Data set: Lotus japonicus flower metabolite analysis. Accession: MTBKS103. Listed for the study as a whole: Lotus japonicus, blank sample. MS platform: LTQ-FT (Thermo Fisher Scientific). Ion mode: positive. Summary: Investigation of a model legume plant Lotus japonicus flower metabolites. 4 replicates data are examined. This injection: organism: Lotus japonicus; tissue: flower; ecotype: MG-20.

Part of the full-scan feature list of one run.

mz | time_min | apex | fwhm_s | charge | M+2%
660.347 | 36.71 | 2.6e4 | 7 | - | -
410.239 | 36.71 | 9.1e3 | 3 | - | -
673.294 | 36.72 | 2.9e4 | 7 | - | -
711.241 | 36.72 | 2.8e4 | 8 | - | -
356.123 | 36.72 | 1.6e4 | 6 | - | -
436.343 | 36.76 | 1.3e4 | 18 | - | -
712.240 | 36.78 | 1.6e4 | 2 | - | -
800.265 | 36.78 | 2.7e4 | 8 | - | -
416.124 | 36.78 | 8.6e3 | 5 | - | -
266.229 | 36.80 | 9.5e3 | 4 | - | -
476.290 | 36.81 | 2.7e4 | 9 | - | -
628.263 | 36.81 | 2.6e4 | 9 | - | -
413.218 | 36.82 | 1.8e4 | 7 | - | -
949.266 | 36.82 | 1.2e4 | 8 | - | -
388.255 | 36.84 | 9.0e3 | 17 | - | -
610.308 | 36.85 | 6.9e3 | 5 | - | -
674.268 | 36.86 | 5.2e4 | 9 | 1 | -
322.296 | 36.86 | 9.5e3 | 12 | - | -
610.186 | 36.87 | 2.0e4 | 9 | - | -
609.183 | 36.88 | 3.0e4 | 9 | - | -
950.268 | 36.88 | 8.3e3 | 3 | - | -
328.234 | 36.89 | 4.8e4 | 27 | - | -
260.112 | 36.89 | 2.7e4 | 2 | - | -
756.275 | 36.90 | 1.7e4 | 9 | - | -
734.304 | 36.90 | 1.2e4 | 3 | - | -
657.240 | 36.90 | 8.6e3 | 5 | - | -
375.238 | 36.91 | 6.2e3 | 7 | - | -
581.152 | 36.93 | 2.2e4 | 13 | - | -
540.246 | 36.93 | 8.9e3 | 5 | - | -
372.260 | 36.94 | 1.5e4 | 21 | - | -
329.237 | 36.94 | 4.8e3 | 3 | - | -
285.210 | 36.95 | 1.2e4 | 9 | - | -
280.248 | 36.95 | 4.8e3 | 8 | - | -
670.237 | 36.95 | 1.9e4 | 6 | - | -
520.277 | 36.95 | 1.4e4 | 5 | - | -
344.134 | 36.97 | 4.9e4 | 8 | - | -
349.090 | 36.97 | 2.0e4 | 7 | - | -
240.182 | 36.98 | 6.6e4 | 2 | - | -
448.219 | 36.98 | 1.2e4 | 3 | - | -
927.258 | 36.99 | 1.3e4 | 3 | - | -
